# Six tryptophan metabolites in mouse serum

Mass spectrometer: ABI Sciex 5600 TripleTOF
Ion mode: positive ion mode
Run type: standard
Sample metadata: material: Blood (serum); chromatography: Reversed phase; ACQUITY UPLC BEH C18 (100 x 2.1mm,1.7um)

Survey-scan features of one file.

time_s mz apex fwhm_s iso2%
824 785.6115 8.4e2 31 -
824 60.0441 5.8e2 127 -
824 70.9886 4.2e2 16 -
826 390.0079 9.8e2 8 -
826 849.6193 8.0e2 18 -
826 758.1878 4.6e2 21 -
829 397.8348 1.0e3 13 -
829 444.7700 8.7e2 18 -
829 320.1629 5.5e2 26 -
829 384.2486 3.5e2 13 -
831 387.8458 4.4e2 28 -
834 184.9851 7.6e2 39 -
837 406.8399 7.4e2 18 -
837 99.9682 4.9e2 36 -
839 803.5580 9.0e2 39 -
839 332.2079 5.9e2 18 -
842 846.5750 4.8e2 21 -
842 85.9386 4.2e2 21 -
844 785.1269 1.0e3 21 -
847 443.3355 8.4e2 60 -
847 444.2654 8.3e2 18 -
850 182.9625 6.4e2 16 -
850 115.9637 4.0e2 28 -
852 432.7674 9.3e2 47 -
852 79.9969 1.5e2 18 -
855 124.0867 9.1e2 16 -
857 149.0212 8.7e2 18 -
857 78.9990 5.6e2 36 -
863 70.9916 3.1e2 23 -
865 338.1712 9.6e2 21 -
865 363.1808 9.4e2 10 -
865 436.2675 9.2e2 23 -
865 138.9783 9.0e2 16 -
865 226.1794 6.6e2 31 -
865 69.9932 6.0e2 28 -
870 413.7815 9.7e2 28 -
870 108.0815 5.7e2 18 -
873 387.1660 8.9e2 18 -
873 661.3227 5.2e2 13 -
875 397.8332 1.0e3 28 -
875 425.7877 9.1e2 23 -
875 524.3751 6.3e2 23 -
878 890.5339 9.5e2 13 -
878 184.9881 6.5e2 16 -
878 145.9537 6.4e2 28 -
878 84.4958 2.7e2 21 -
881 441.2093 8.6e2 34 -
881 184.0712 5.6e2 26 -
883 957.5107 9.5e2 8 -
883 108.0795 5.8e2 26 -
883 99.9687 4.2e2 52 -
886 896.0508 9.9e2 23 -
886 745.5703 7.7e2 16 -
886 283.2630 6.9e2 31 -
888 384.2510 8.0e2 36 -
888 97.9990 5.6e2 18 -
891 471.7224 5.2e2 47 -
891 128.1074 3.6e2 34 -
894 776.6130 9.9e2 21 -
894 124.0856 9.0e2 16 -
894 508.3647 8.3e2 44 -
894 84.9941 7.2e2 57 -
896 70.9915 5.5e2 16 -
896 136.1097 3.8e2 23 -
899 338.1718 7.6e2 26 -
899 830.5545 7.0e2 16 -
899 128.9625 3.3e2 13 -
901 143.9588 9.1e2 10 -
901 814.0567 8.9e2 28 -
901 383.9743 7.1e2 13 -
904 87.9346 2.2e2 21 -
907 434.2625 1.0e3 18 -
907 150.1261 4.0e2 13 -
909 184.9861 7.9e2 18 -
909 123.0978 5.6e2 8 -
909 380.2106 5.4e2 16 -
912 406.3388 1.0e3 34 -
912 844.5458 8.7e2 26 -
912 213.1084 7.3e2 41 -
912 195.1016 7.0e2 57 -
914 485.2365 8.4e2 18 -
914 404.7858 5.3e2 18 -
917 435.2699 9.6e2 18 -
920 69.9925 6.8e2 26 -
922 753.5605 1.0e3 10 -
922 794.5577 8.8e2 26 -
922 108.0801 7.7e2 39 -
922 85.9401 5.2e2 39 -
922 399.3090 4.8e2 21 -
922 90.5064 3.4e2 83 -
927 577.5124 8.2e2 18 -
927 447.2662 8.2e2 16 -
927 101.9635 5.2e2 13 -
927 78.9966 3.4e2 18 -
930 748.5815 9.8e2 28 -
930 421.2590 8.2e2 26 -
930 397.8379 7.7e2 16 -
935 801.6638 9.7e2 18 -
935 413.7811 9.3e2 28 -
935 79.9967 3.1e2 31 -
938 909.5190 8.3e2 18 -
938 883.4928 8.2e2 39 -
938 341.2657 5.5e2 13 -
938 117.9578 2.5e2 23 -
940 869.5351 1.0e3 16 -
940 829.0719 9.8e2 16 -
940 391.2823 8.5e2 47 -
945 408.2592 9.4e2 26 -
945 98.9606 7.7e2 96 -
945 424.7803 4.6e2 13 -
948 342.1813 7.7e2 18 -
948 783.0596 5.8e2 26 -
948 167.0684 3.8e2 16 -
948 118.0853 3.6e2 31 -
948 339.2874 3.4e2 16 -
951 434.7678 1.0e3 23 -
951 126.9622 9.7e2 23 -
951 392.2841 4.9e2 31 -
953 863.5163 9.7e2 26 -
953 228.1939 9.0e2 39 -
953 814.6746 8.5e2 21 -
953 804.0510 6.2e2 8 -
956 124.0861 9.7e2 75 -
956 663.4494 8.2e2 26 -
956 217.1030 8.2e2 21 -
956 787.6944 6.3e2 23 -
956 361.1639 4.5e2 18 -
956 150.1280 3.9e2 18 -
958 817.5580 1.0e3 23 -
958 766.6126 9.9e2 18 -
958 822.5805 8.0e2 39 -
958 789.5354 6.9e2 10 -
958 829.6079 6.9e2 23 -
958 226.1802 5.4e2 21 -
961 487.3594 8.4e2 21 -
961 910.5219 7.2e2 21 -
961 353.1609 6.5e2 21 -
961 809.6415 5.2e2 16 -
964 890.5237 9.3e2 16 -
964 821.0785 9.0e2 26 -
964 385.1663 6.1e2 23 -
966 862.5158 1.0e3 28 -
966 341.2644 9.8e2 8 -
966 228.1979 9.0e2 26 -
966 243.8836 8.5e2 18 -
966 213.1088 6.3e2 41 -
966 138.9769 4.4e2 26 -
969 413.7820 1.0e3 16 -
971 469.1849 4.0e2 16 -
971 70.9903 2.3e2 26 -
974 844.9942 9.7e2 23 -
974 424.2621 8.4e2 23 -
974 921.2669 6.8e2 16 -
974 53.0136 3.7e2 21 -
976 184.0715 9.8e2 21 -
976 433.7654 9.6e2 13 -
976 835.6610 7.1e2 18 -
976 820.0826 6.1e2 21 -
979 836.0544 9.7e2 26 -
979 804.5598 6.3e2 21 -
979 472.2279 5.6e2 13 -
979 903.5339 5.5e2 23 -
982 420.2621 9.9e2 28 -
982 400.7754 7.1e2 16 -
982 731.5745 7.0e2 21 -
982 817.5677 5.3e2 36 -
982 145.9536 3.8e2 28 -
984 459.2232 9.2e2 16 -
984 884.4994 7.5e2 57 -
984 391.2891 6.6e2 23 -
987 820.5781 9.8e2 39 -
987 332.2086 8.1e2 18 -
987 773.6540 5.7e2 23 -
987 115.9635 5.3e2 62 -
987 387.5677 2.7e2 18 -
989 421.2630 8.3e2 54 -
989 182.9626 7.6e2 21 -
989 793.5876 5.7e2 16 -
989 471.7288 3.7e2 21 -
992 434.2983 9.8e2 28 -
992 851.5589 7.3e2 16 -
995 879.5012 1.0e3 16 -
995 353.1574 9.4e2 28 -
995 818.8558 6.4e2 18 -
995 864.4964 6.1e2 13 -
997 436.7816 8.4e2 23 -
997 805.6170 7.3e2 26 -
1000 890.5246 9.9e2 34 -
1000 826.6016 8.2e2 26 -
1000 774.6539 6.6e2 28 -
1000 383.9737 3.1e2 18 -
1002 436.7731 9.2e2 21 -
1002 790.5270 8.1e2 28 -
1005 851.5105 9.9e2 10 -
1005 863.6275 8.5e2 23 -
1005 790.6710 8.1e2 54 -
1005 98.0003 4.5e2 23 -
1005 504.3430 4.3e2 16 -
1008 823.0478 9.9e2 23 -
1010 435.2684 7.0e2 41 -
